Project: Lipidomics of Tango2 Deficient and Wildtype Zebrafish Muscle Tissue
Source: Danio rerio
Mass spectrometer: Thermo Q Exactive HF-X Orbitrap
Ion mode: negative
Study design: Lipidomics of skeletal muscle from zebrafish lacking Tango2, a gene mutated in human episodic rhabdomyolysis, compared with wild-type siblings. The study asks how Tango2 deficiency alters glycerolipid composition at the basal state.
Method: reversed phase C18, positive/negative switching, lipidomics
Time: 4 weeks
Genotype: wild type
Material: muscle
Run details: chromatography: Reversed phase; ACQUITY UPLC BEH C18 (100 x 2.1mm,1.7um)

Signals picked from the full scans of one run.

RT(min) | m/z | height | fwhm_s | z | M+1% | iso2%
7.39 | 337.206 | 8.3e5 | 11 | - | - | -
7.39 | 661.441 | 8.2e5 | 8 | - | - | -
7.39 | 669.461 | 6.8e5 | 11 | - | - | -
7.39 | 382.182 | 5.8e5 | 8 | - | - | -
7.39 | 367.241 | 5.8e5 | 7 | - | - | -
7.39 | 637.544 | 4.8e5 | 8 | - | - | -
7.39 | 564.400 | 4.6e5 | 10 | - | - | -
7.39 | 505.464 | 4.3e5 | 7 | - | - | -
7.39 | 695.586 | 3.1e5 | 8 | - | - | -
7.39 | 669.053 | 3.1e5 | 36 | - | - | -
7.39 | 725.644 | 3.0e5 | 25 | - | - | -
7.39 | 609.513 | 2.7e5 | 9 | - | - | -
7.39 | 511.039 | 2.3e5 | 11 | - | - | -
7.42 | 309.281 | 2.6e6 | 8 | 1 | 20 | -
7.42 | 735.584 | 2.6e6 | 11 | 1 | 51 | 39
7.42 | 423.157 | 2.0e6 | 10 | - | - | -
7.42 | 605.407 | 1.6e6 | 11 | 1 | 41 | -
7.42 | 428.156 | 1.6e6 | 8 | - | - | -
7.42 | 461.146 | 1.4e6 | 10 | - | - | -
7.42 | 810.487 | 1.3e6 | 10 | 1 | 40 | -
7.42 | 218.905 | 1.3e6 | 23 | - | - | -
7.42 | 745.612 | 9.9e5 | 15 | 1 | 69 | -
7.42 | 521.459 | 9.2e5 | 14 | - | - | -
7.42 | 458.146 | 8.7e5 | 8 | - | - | -
7.42 | 715.615 | 8.5e5 | 11 | 1 | 65 | 40
7.42 | 712.461 | 8.2e5 | 8 | - | - | -
7.42 | 470.199 | 7.1e5 | 11 | - | - | -
7.42 | 763.609 | 6.6e5 | 15 | - | - | -
7.42 | 460.147 | 6.1e5 | 7 | - | - | -
7.42 | 294.183 | 5.6e5 | 11 | - | - | -
7.42 | 523.475 | 5.4e5 | 14 | - | - | -
7.42 | 474.193 | 5.1e5 | 11 | - | - | -
7.42 | 757.468 | 4.9e5 | 9 | - | - | -
7.42 | 457.145 | 4.9e5 | 7 | - | - | -
7.42 | 539.469 | 4.9e5 | 12 | - | - | -
7.42 | 1596.037 | 4.3e5 | 5 | - | - | -
7.42 | 563.506 | 4.3e5 | 10 | - | - | -
7.42 | 437.401 | 4.1e5 | 14 | - | - | -
7.42 | 553.485 | 3.9e5 | 9 | - | - | -
7.42 | 399.185 | 3.4e5 | 7 | - | - | -
7.42 | 451.417 | 3.3e5 | 12 | - | - | -
7.42 | 377.086 | 2.6e5 | 8 | - | - | -
7.44 | 535.475 | 1.8e6 | 11 | 1 | 31 | -
7.44 | 470.123 | 1.7e6 | 12 | 1 | 26 | -
7.44 | 888.505 | 8.4e5 | 11 | 1 | 56 | -
7.44 | 537.490 | 6.9e5 | 11 | - | - | -
7.44 | 579.501 | 6.3e5 | 11 | - | - | -
7.44 | 697.493 | 5.5e5 | 8 | - | - | -
7.44 | 474.116 | 5.1e5 | 14 | - | - | -
7.44 | 622.306 | 4.4e5 | 8 | - | - | -
7.44 | 864.537 | 4.3e5 | 11 | - | - | -
7.44 | 440.997 | 2.9e5 | 26 | - | - | -
7.44 | 429.998 | 2.7e5 | 10 | - | - | -
7.46 | 863.554 | 7.4e5 | 17 | - | - | -
7.48 | 756.463 | 1.2e6 | 11 | - | - | -
7.48 | 620.309 | 5.8e5 | 8 | - | - | -
7.48 | 495.109 | 2.9e5 | 7 | - | - | -
7.48 | 626.275 | 2.7e5 | 8 | - | - | -
7.48 | 493.113 | 2.5e5 | 8 | - | - | -
7.51 | 257.820 | 1.1e6 | 26 | - | - | -
7.51 | 748.496 | 4.8e5 | 21 | - | - | -
7.51 | 481.203 | 4.5e5 | 17 | - | - | -
7.51 | 795.505 | 3.0e5 | 12 | - | - | -
7.51 | 235.926 | 2.4e5 | 17 | - | - | -
7.53 | 808.514 | 9.7e5 | 11 | 1 | 48 | -
7.53 | 903.507 | 8.1e5 | 14 | 1 | 62 | -
7.53 | 459.327 | 3.2e5 | 20 | - | - | -
7.55 | 863.533 | 1.1e6 | 11 | - | - | -
7.55 | 261.892 | 3.0e5 | 14 | - | - | -
7.55 | 320.997 | 2.1e5 | 23 | - | - | -
7.55 | 308.997 | 1.8e5 | 7 | - | - | -
7.55 | 432.124 | 1.6e5 | 14 | - | - | -
7.58 | 247.000 | 2.1e5 | 11 | - | - | -
7.58 | 245.080 | 1.6e5 | 25 | - | - | -
7.60 | 895.137 | 2.7e5 | 22 | - | - | -
7.60 | 938.523 | 2.5e5 | 10 | - | - | -
7.60 | 644.457 | 2.2e5 | 8 | - | - | -
7.60 | 225.798 | 2.1e5 | 14 | - | - | -
7.60 | 291.007 | 2.0e5 | 16 | - | - | -
7.60 | 435.007 | 1.7e5 | 10 | - | - | -
7.60 | 449.004 | 1.6e5 | 12 | - | - | -
7.62 | 868.523 | 6.3e5 | 12 | - | - | -
7.62 | 860.505 | 5.1e5 | 10 | - | - | -
7.62 | 862.504 | 4.7e5 | 10 | - | - | -
7.62 | 887.522 | 3.0e5 | 8 | - | - | -
7.62 | 1075.080 | 2.9e5 | 18 | - | - | -
7.62 | 501.016 | 2.6e5 | 26 | - | - | -
7.62 | 460.156 | 2.4e5 | 19 | - | - | -
7.62 | 321.814 | 2.1e5 | 6 | - | - | -
7.62 | 263.890 | 2.0e5 | 21 | - | - | -
7.65 | 479.448 | 6.8e5 | 32 | 1 | 42 | -
7.65 | 488.187 | 4.3e5 | 180 | - | - | -
7.65 | 863.609 | 3.9e5 | 11 | - | - | -
7.65 | 816.494 | 3.1e5 | 10 | - | - | -
7.65 | 567.501 | 2.9e5 | 11 | - | - | -
7.65 | 248.996 | 2.1e5 | 11 | - | - | -
7.65 | 356.998 | 2.0e5 | 12 | - | - | -
7.67 | 215.869 | 1.1e6 | 7 | - | - | -
7.67 | 818.558 | 5.7e5 | 12 | 1 | 42 | -
7.67 | 878.081 | 2.4e5 | 14 | - | - | -
7.67 | 540.038 | 2.3e5 | 22 | - | - | -
7.67 | 420.991 | 2.0e5 | 22 | - | - | -
7.67 | 331.000 | 1.8e5 | 10 | - | - | -
7.67 | 329.003 | 1.6e5 | 19 | - | - | -
7.69 | 696.245 | 5.6e5 | 8 | - | - | -
7.69 | 910.146 | 3.1e5 | 15 | - | - | -
7.69 | 305.003 | 1.9e5 | 12 | - | - | -
7.69 | 451.002 | 1.7e5 | 12 | - | - | -
7.69 | 415.018 | 1.7e5 | 11 | - | - | -
7.71 | 815.491 | 6.3e5 | 12 | - | - | -
7.71 | 850.529 | 5.9e5 | 8 | - | - | -
7.71 | 698.243 | 4.6e5 | 8 | - | - | -
7.74 | 409.312 | 2.5e6 | 10 | 1 | 26 | -
7.74 | 858.534 | 5.2e5 | 12 | - | - | -
7.74 | 535.402 | 3.8e5 | 10 | - | - | -
7.74 | 405.016 | 2.7e5 | 25 | - | - | -
7.76 | 863.525 | 1.8e6 | 5 | - | - | -
7.76 | 817.504 | 1.0e6 | 12 | 1 | 46 | -
7.76 | 854.538 | 4.4e5 | 8 | - | - | -
7.76 | 784.553 | 3.1e5 | 12 | - | - | -
7.76 | 1466.978 | 2.8e5 | 18 | - | - | -
7.76 | 921.172 | 2.7e5 | 23 | - | - | -
7.76 | 407.296 | 2.6e5 | 7 | - | - | -
7.76 | 395.011 | 2.4e5 | 11 | - | - | -
7.76 | 365.003 | 2.3e5 | 23 | - | - | -
7.76 | 810.568 | 2.2e5 | 12 | - | - | -
7.76 | 228.989 | 2.0e5 | 21 | - | - | -
7.76 | 300.991 | 1.7e5 | 11 | - | - | -
7.78 | 844.575 | 4.4e5 | 14 | 1 | 75 | -
7.78 | 898.498 | 4.0e5 | 8 | - | - | -
7.78 | 1033.469 | 3.3e5 | 11 | - | - | -
7.78 | 830.496 | 2.9e5 | 16 | - | - | -
7.78 | 836.544 | 2.7e5 | 8 | - | - | -
7.78 | 904.494 | 2.6e5 | 6 | - | - | -
7.78 | 737.584 | 2.4e5 | 8 | - | - | -
7.78 | 433.011 | 1.7e5 | 12 | - | - | -
7.81 | 836.502 | 1.8e6 | 10 | 1 | 57 | 42
7.81 | 929.520 | 8.4e5 | 8 | 1 | 34 | -
7.81 | 1365.981 | 4.1e5 | 43 | - | - | -
7.81 | 796.086 | 3.3e5 | 23 | - | - | -
7.81 | 837.092 | 3.3e5 | 32 | - | - | -
7.81 | 811.579 | 3.1e5 | 10 | - | - | -
7.81 | 434.026 | 2.7e5 | 26 | - | - | -
7.83 | 914.518 | 1.1e6 | 10 | 1 | 58 | -
7.83 | 1648.066 | 7.5e5 | 10 | 1 | 127 | 58
7.83 | 846.084 | 3.7e5 | 26 | - | - | -
7.83 | 861.618 | 2.9e5 | 29 | - | - | -
7.83 | 521.022 | 2.9e5 | 25 | - | - | -
7.83 | 216.989 | 2.2e5 | 31 | - | - | -
7.85 | 509.459 | 6.1e5 | 14 | 1 | 49 | -
7.88 | 795.548 | 1.2e6 | 7 | 1 | 45 | -
7.88 | 770.501 | 1.1e6 | 21 | 1 | 45 | -
7.88 | 864.521 | 6.1e5 | 12 | - | - | -
7.88 | 770.535 | 2.7e5 | 7 | - | - | -
7.90 | 710.479 | 6.9e5 | 12 | - | - | -
7.90 | 876.520 | 4.3e5 | 7 | - | - | -
7.90 | 204.989 | 1.7e5 | 10 | - | - | -
7.92 | 862.608 | 1.0e6 | 16 | 1 | 48 | -
7.92 | 712.493 | 4.0e5 | 8 | - | - | -
7.92 | 851.106 | 3.8e5 | 32 | - | - | -
7.92 | 1624.066 | 3.7e5 | 11 | - | - | -
7.92 | 296.997 | 2.4e5 | 10 | - | - | -
7.94 | 812.501 | 2.7e6 | 10 | 1 | 51 | 44
7.94 | 890.520 | 1.6e6 | 12 | 1 | 51 | -
7.94 | 614.448 | 9.8e5 | 12 | 1 | 38 | -
7.94 | 893.536 | 6.6e5 | 6 | - | - | -
7.94 | 207.139 | 5.2e5 | 34 | - | - | -
7.94 | 936.512 | 5.0e5 | 12 | 1 | 83 | -
7.94 | 572.332 | 3.5e5 | 14 | - | - | -
7.97 | 483.443 | 3.0e6 | 10 | 1 | 33 | -
7.97 | 839.521 | 1.6e6 | 12 | 1 | 51 | -
7.97 | 218.900 | 1.2e6 | 27 | - | - | -
7.97 | 738.509 | 1.1e6 | 12 | - | - | -
7.97 | 1009.466 | 8.3e5 | 8 | 1 | 64 | -
7.97 | 301.675 | 5.7e5 | 11 | - | - | -
7.97 | 874.498 | 5.4e5 | 8 | - | - | -
7.97 | 1574.050 | 4.6e5 | 5 | 1 | 127 | -
7.97 | 332.997 | 3.0e5 | 47 | - | - | -
7.97 | 737.585 | 3.0e5 | 31 | - | - | -
7.97 | 323.013 | 2.5e5 | 12 | - | - | -
7.99 | 1600.064 | 3.0e6 | 8 | 1 | 84 | 64
7.99 | 1674.081 | 1.6e6 | 8 | 1 | 103 | 64
7.99 | 1591.041 | 6.1e5 | 5 | 1 | 64 | -
7.99 | 593.517 | 5.6e5 | 23 | - | - | -
7.99 | 440.997 | 2.7e5 | 12 | - | - | -
7.99 | 635.564 | 2.4e5 | 8 | - | - | -
7.99 | 469.030 | 2.3e5 | 9 | - | - | -
8.01 | 855.505 | 2.0e6 | 9 | 1 | 48 | 17
8.01 | 473.284 | 1.2e6 | 36 | - | - | -
8.01 | 886.519 | 1.2e6 | 9 | 1 | 47 | -
8.01 | 1536.011 | 9.5e5 | 8 | 1 | 92 | 57
8.01 | 913.538 | 8.8e5 | 5 | - | - | -
8.01 | 741.474 | 7.7e5 | 11 | 1 | 58 | -
8.01 | 277.217 | 6.2e5 | 12 | - | - | -
8.01 | 832.495 | 5.5e5 | 5 | - | - | -
8.01 | 964.536 | 4.8e5 | 10 | 1 | 67 | -
8.01 | 460.155 | 2.5e5 | 9 | - | - | -
8.01 | 373.010 | 2.5e5 | 15 | - | - | -
8.01 | 254.986 | 2.3e5 | 18 | - | - | -
8.01 | 415.017 | 2.2e5 | 18 | - | - | -
8.03 | 590.447 | 6.7e5 | 10 | - | - | -
8.03 | 1611.030 | 3.4e5 | 7 | - | - | -
8.03 | 266.987 | 3.2e5 | 46 | - | - | -
8.06 | 826.467 | 6.2e5 | 10 | - | - | -
8.06 | 864.544 | 3.9e5 | 9 | - | - | -
8.06 | 800.548 | 3.5e5 | 18 | - | - | -
8.06 | 739.511 | 2.9e5 | 12 | - | - | -
8.06 | 828.482 | 2.7e5 | 7 | - | - | -
8.08 | 834.532 | 1.3e6 | 30 | - | - | -
8.08 | 219.845 | 8.9e5 | 8 | - | - | -
8.08 | 221.842 | 5.8e5 | 7 | - | - | -
8.08 | 257.819 | 5.0e5 | 7 | - | - | -
8.08 | 566.525 | 4.4e5 | 7 | - | - | -
8.08 | 474.287 | 4.1e5 | 34 | - | - | -
8.08 | 494.107 | 3.8e5 | 7 | - | - | -
8.08 | 774.511 | 3.7e5 | 10 | - | - | -
8.08 | 367.018 | 3.2e5 | 34 | - | - | -
8.08 | 945.414 | 3.1e5 | 7 | - | - | -
8.10 | 900.483 | 1.1e6 | 26 | 1 | 68 | -
8.10 | 826.562 | 5.3e5 | 8 | - | - | -
8.10 | 367.035 | 2.6e5 | 30 | - | - | -
8.13 | 876.543 | 1.5e6 | 8 | 1 | 55 | -
8.15 | 791.467 | 2.0e6 | 28 | - | - | -
8.15 | 566.444 | 1.0e6 | 9 | 1 | 30 | -
8.15 | 884.509 | 4.6e5 | 20 | - | - | -
8.15 | 1656.032 | 3.7e5 | 14 | - | - | -
8.17 | 1059.482 | 6.2e5 | 11 | 1 | 74 | -
8.17 | 1586.028 | 5.5e5 | 16 | - | - | -
8.17 | 924.513 | 5.2e5 | 12 | - | - | -
8.17 | 846.083 | 4.4e5 | 21 | - | - | -
8.17 | 501.016 | 2.9e5 | 9 | - | - | -
8.17 | 228.989 | 2.6e5 | 11 | - | - | -
8.19 | 862.519 | 2.5e6 | 9 | 1 | 81 | 56
8.19 | 784.517 | 1.5e6 | 15 | 1 | 48 | -
8.19 | 889.537 | 1.3e6 | 11 | 1 | 65 | -
8.19 | 1650.080 | 1.1e6 | 8 | 1 | 103 | 56
8.19 | 910.144 | 3.8e5 | 13 | - | - | -
8.21 | 1700.096 | 1.7e6 | 8 | 1 | 130 | 68
8.21 | 792.472 | 1.1e6 | 24 | 1 | 29 | -
8.21 | 1706.048 | 9.0e5 | 11 | 1 | 113 | 61
8.21 | 1677.101 | 5.7e5 | 7 | - | - | -
8.21 | 1566.971 | 4.2e5 | 19 | - | - | -
8.21 | 986.525 | 3.8e5 | 8 | - | - | -
8.24 | 1636.043 | 2.5e6 | 7 | 1 | 95 | 55
8.24 | 940.536 | 1.5e6 | 12 | 1 | 59 | -
8.24 | 1562.024 | 9.9e5 | 9 | 1 | 92 | -
8.24 | 724.494 | 9.8e5 | 15 | 1 | 39 | -
8.24 | 860.509 | 7.8e5 | 8 | - | - | -
8.24 | 710.479 | 6.4e5 | 12 | - | - | -
8.24 | 708.464 | 6.3e5 | 15 | 1 | 59 | -
8.24 | 835.536 | 6.0e5 | 34 | - | - | -
8.24 | 1587.031 | 5.6e5 | 15 | - | - | -
8.24 | 802.469 | 4.2e5 | 8 | - | - | -
8.24 | 838.520 | 4.0e5 | 7 | - | - | -
8.24 | 387.025 | 3.6e5 | 39 | - | - | -
8.24 | 560.043 | 3.4e5 | 39 | - | - | -
8.24 | 539.032 | 2.0e5 | 11 | - | - | -
8.26 | 446.377 | 2.4e6 | 9 | 1 | 34 | -
8.26 | 905.522 | 1.5e6 | 11 | 1 | 56 | 17
8.26 | 876.482 | 1.4e6 | 9 | 1 | 52 | -
8.26 | 770.501 | 1.4e6 | 11 | 1 | 45 | -
8.26 | 616.463 | 1.0e6 | 12 | 1 | 37 | -
8.26 | 1612.045 | 9.7e5 | 9 | 1 | 75 | -
8.26 | 995.430 | 7.0e5 | 11 | - | - | -
8.26 | 866.454 | 5.3e5 | 7 | - | - | -
8.26 | 829.491 | 4.5e5 | 35 | - | - | -
8.26 | 1019.431 | 4.1e5 | 5 | - | - | -
8.26 | 341.003 | 3.9e5 | 67 | - | - | -
8.26 | 669.053 | 3.1e5 | 30 | - | - | -
8.26 | 535.794 | 2.8e5 | 7 | - | - | -
8.28 | 852.544 | 1.7e6 | 8 | 1 | 64 | -
8.28 | 737.498 | 1.2e6 | 11 | - | - | -
8.28 | 863.592 | 7.5e5 | 13 | - | - | -
8.28 | 828.580 | 7.0e5 | 11 | - | - | -
8.28 | 792.521 | 6.0e5 | 9 | - | - | -
8.28 | 1765.956 | 4.2e5 | 65 | - | - | -
8.30 | 855.505 | 2.8e6 | 11 | 1 | 50 | -
8.30 | 362.237 | 6.0e5 | 9 | - | - | -
8.30 | 1039.658 | 4.9e5 | 8 | - | - | -
8.30 | 353.201 | 3.4e5 | 30 | - | - | -
8.30 | 547.511 | 2.8e5 | 12 | - | - | -
8.32 | 574.453 | 8.5e5 | 11 | - | - | -
8.32 | 843.506 | 6.3e5 | 9 | - | - | -
8.32 | 1751.115 | 4.3e5 | 5 | - | - | -
8.35 | 910.565 | 5.8e5 | 7 | - | - | -
8.35 | 591.432 | 5.2e5 | 15 | - | - | -
8.37 | 938.594 | 1.0e6 | 8 | 1 | 51 | -
8.37 | 563.506 | 9.9e5 | 24 | 1 | 44 | -
8.37 | 218.891 | 9.1e5 | 15 | - | - | -
8.37 | 203.032 | 7.2e5 | 24 | - | - | -
8.37 | 843.065 | 6.4e5 | 69 | - | - | -
8.37 | 218.980 | 2.5e5 | 13 | - | - | -
8.39 | 1800.126 | 2.4e6 | 7 | 1 | 114 | 83
8.39 | 990.551 | 2.1e6 | 9 | 1 | 75 | 16
8.39 | 939.554 | 1.7e6 | 9 | 1 | 55 | -
8.39 | 890.559 | 1.0e6 | 7 | 1 | 73 | -
8.39 | 974.578 | 9.6e5 | 8 | 1 | 59 | -
8.39 | 974.526 | 6.9e5 | 5 | - | - | -
8.39 | 1756.068 | 6.5e5 | 7 | 1 | 125 | 80
8.39 | 381.338 | 6.2e5 | 9 | - | - | -
8.39 | 1790.102 | 5.4e5 | 5 | - | - | -
8.39 | 1036.544 | 5.2e5 | 7 | - | - | -
8.39 | 301.687 | 4.9e5 | 11 | - | - | -
8.39 | 762.601 | 4.0e5 | 8 | - | - | -
8.42 | 1662.060 | 2.4e6 | 8 | 1 | 127 | 66
8.42 | 1776.130 | 8.8e5 | 5 | 1 | 77 | -
8.42 | 817.505 | 8.6e5 | 9 | - | - | -
8.42 | 355.322 | 7.5e5 | 9 | - | - | -
8.42 | 565.521 | 6.5e5 | 20 | - | - | -
8.42 | 1109.500 | 6.5e5 | 9 | 1 | 60 | -
8.42 | 581.517 | 6.2e5 | 23 | - | - | -
8.42 | 741.474 | 5.7e5 | 8 | - | - | -
8.42 | 1792.104 | 4.0e5 | 7 | - | - | -
8.42 | 436.027 | 3.2e5 | 16 | - | - | -
8.44 | 618.479 | 2.4e6 | 9 | 1 | 43 | -
8.44 | 931.536 | 6.1e5 | 9 | - | - | -
8.44 | 1676.097 | 6.1e5 | 9 | 1 | 84 | -
8.44 | 701.586 | 5.8e5 | 13 | - | - | -
8.44 | 820.521 | 3.9e5 | 8 | - | - | -
8.44 | 501.016 | 3.2e5 | 9 | - | - | -
8.46 | 852.483 | 2.1e6 | 8 | 1 | 56 | 28
8.46 | 630.479 | 1.6e6 | 8 | 1 | 58 | -
8.46 | 888.533 | 7.9e5 | 20 | - | - | -
8.46 | 1726.111 | 7.4e5 | 7 | 1 | 89 | 54
8.46 | 836.548 | 4.9e5 | 5 | - | - | -
8.46 | 842.455 | 4.6e5 | 9 | - | - | -
8.48 | 861.551 | 8.8e5 | 8 | - | - | -
8.48 | 971.430 | 6.9e5 | 7 | 1 | 64 | -
8.48 | 869.473 | 4.1e5 | 8 | - | - | -
8.48 | 743.489 | 3.9e5 | 5 | - | - | -
8.48 | 635.564 | 2.8e5 | 12 | - | - | -
8.48 | 726.648 | 2.6e5 | 15 | - | - | -
8.50 | 842.536 | 1.6e6 | 9 | 1 | 46 | -
8.50 | 1538.027 | 1.3e6 | 7 | 1 | 107 | 51
8.50 | 819.519 | 8.0e5 | 9 | - | - | -
8.50 | 1365.981 | 4.9e5 | 23 | - | - | -
8.50 | 488.187 | 3.8e5 | 16 | - | - | -
8.50 | 460.155 | 2.8e5 | 15 | - | - | -
8.53 | 1652.097 | 1.7e6 | 8 | 1 | 92 | 72
8.53 | 1602.077 | 1.5e6 | 7 | 1 | 90 | -
8.53 | 865.538 | 1.3e6 | 5 | - | - | -
8.53 | 916.535 | 1.1e6 | 7 | 1 | 58 | -
8.53 | 888.066 | 5.4e5 | 12 | - | - | -
8.55 | 586.452 | 1.2e6 | 8 | 1 | 46 | -
8.55 | 708.464 | 1.1e6 | 9 | 1 | 48 | -
8.55 | 568.460 | 8.5e5 | 7 | - | - | -
8.55 | 866.560 | 8.5e5 | 17 | - | - | -
8.55 | 229.009 | 6.4e5 | 49 | - | - | -
8.55 | 1465.974 | 6.2e5 | 65 | - | - | -
8.55 | 628.043 | 4.1e5 | 34 | - | - | -
8.55 | 311.169 | 3.3e5 | 20 | - | - | -
8.57 | 1588.041 | 2.7e6 | 13 | 1 | 104 | -
8.57 | 577.522 | 1.9e6 | 11 | 1 | 30 | -
8.57 | 821.079 | 6.0e5 | 18 | - | - | -
8.57 | 621.548 | 5.5e5 | 24 | - | - | -
8.57 | 1642.071 | 4.9e5 | 16 | - | - | -
8.59 | 892.471 | 1.1e6 | 7 | 1 | 56 | -
8.59 | 948.491 | 6.9e5 | 5 | - | - | -
8.59 | 579.537 | 5.6e5 | 23 | - | - | -
8.62 | 886.523 | 2.6e6 | 9 | 1 | 57 | -
8.62 | 1692.009 | 2.6e6 | 7 | 1 | 96 | 59
8.62 | 1021.444 | 2.4e6 | 8 | 1 | 80 | 33
8.62 | 806.538 | 1.2e6 | 11 | - | - | -
8.62 | 934.437 | 1.2e6 | 8 | 1 | 83 | -
8.62 | 980.442 | 1.1e6 | 8 | 1 | 44 | 95
8.62 | 979.437 | 1.1e6 | 9 | - | - | -
8.62 | 919.486 | 1.1e6 | 8 | - | - | -
8.62 | 970.484 | 7.6e5 | 7 | - | - | -
8.62 | 524.279 | 6.6e5 | 7 | - | - | -
8.62 | 964.468 | 6.1e5 | 8 | - | - | -
8.62 | 863.615 | 4.0e5 | 12 | - | - | -
8.64 | 327.233 | 1.5e6 | 9 | - | - | -
8.64 | 1612.042 | 1.4e6 | 5 | 1 | 109 | -
8.64 | 1688.075 | 1.3e6 | 11 | 1 | 166 | 82
8.64 | 1676.035 | 1.3e6 | 7 | 1 | 111 | -
8.64 | 1682.043 | 6.1e5 | 16 | - | - | -
8.64 | 594.475 | 5.6e5 | 8 | - | - | -
8.64 | 471.025 | 3.4e5 | 67 | - | - | -
8.66 | 1646.029 | 1.5e6 | 7 | 1 | 76 | -
8.66 | 745.612 | 1.2e6 | 30 | - | - | -
8.66 | 218.888 | 1.1e6 | 20 | - | - | -
8.66 | 595.532 | 6.8e5 | 11 | - | - | -
8.66 | 1667.081 | 5.8e5 | 7 | - | - | -
8.66 | 1075.077 | 4.8e5 | 15 | - | - | -
8.68 | 846.589 | 7.8e5 | 7 | - | - | -
8.68 | 1602.073 | 7.5e5 | 9 | - | - | -
8.68 | 746.514 | 7.2e5 | 7 | - | - | -
8.68 | 807.540 | 7.1e5 | 11 | - | - | -
8.68 | 1665.962 | 6.6e5 | 152 | - | - | -
8.68 | 684.463 | 6.2e5 | 11 | - | - | -
8.68 | 715.614 | 5.9e5 | 56 | - | - | -
8.68 | 347.012 | 5.4e5 | 61 | - | - | -
8.68 | 367.035 | 3.8e5 | 12 | - | - | -
8.70 | 814.513 | 2.1e6 | 5 | - | - | -
8.70 | 1629.096 | 2.1e6 | 7 | - | - | -
8.70 | 841.536 | 1.7e6 | 8 | - | - | -
8.70 | 892.533 | 1.6e6 | 8 | 1 | 57 | -
8.70 | 816.516 | 1.1e6 | 9 | - | - | -
8.70 | 1678.111 | 9.0e5 | 12 | 1 | 118 | -
8.70 | 277.217 | 6.4e5 | 8 | - | - | -
